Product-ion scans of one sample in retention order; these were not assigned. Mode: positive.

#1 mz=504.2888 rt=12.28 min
VS [60-100%]: [176.066]
S [25-60%]: [107.967 162.046 162.998 180.061 184.890 200.061 218.920 267.062 278.053 294.966 319.169 327.166 354.235 357.191 371.165 401.238 421.224 437.216 457.279 458.238 458.272 501.268 501.346 502.430]
M [5-25%]: [176.035 230.028 231.030 312.042 327.235 331.213 399.234 412.276 443.326 443.481 459.276]

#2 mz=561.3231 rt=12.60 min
VS [60-100%]: [561.320]
S [25-60%]: [559.375 559.516]
M [5-25%]: [90.978 123.101 134.999 158.961 162.049 162.993 210.045 213.005 216.920 218.912 226.951 267.301 268.824 270.247 282.297 310.311 315.141 349.213 354.976 359.138 423.071 425.209 426.008 448.082 457.273 461.508 487.834 513.313 515.319 515.378 517.189 530.346 559.021]

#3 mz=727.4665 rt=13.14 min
VS [60-100%]: [685.435]
S [25-60%]: [686.434]
M [5-25%]: [90.975 148.934 175.128 184.848 190.930 192.163 210.060 216.923 226.945 261.050 262.951 288.950 298.991 352.897 354.885 367.185 382.751 384.168 406.935 422.888 430.911 456.824 465.224 477.090 520.964 529.858 562.020 590.807 651.872 684.947 687.379 687.431 687.513 727.476]

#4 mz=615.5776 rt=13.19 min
VS [60-100%]: [615.576]
M [5-25%]: [90.979 104.108 107.964 135.105 140.974 149.957 158.967 176.068 182.967 184.883 200.956 206.137 206.900 217.011 218.919 226.954 243.934 279.878 283.270 294.027 346.022 349.288 405.377 424.108 438.341 459.330 470.802 477.290 582.290 584.388 612.318 612.923 613.344 613.563 613.651]

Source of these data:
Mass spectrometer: maXis
Study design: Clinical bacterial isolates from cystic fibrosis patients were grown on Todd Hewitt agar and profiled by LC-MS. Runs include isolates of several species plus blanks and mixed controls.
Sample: run type: blank
Dataset: CF Strains Todd Hewitt Agar
MassIVE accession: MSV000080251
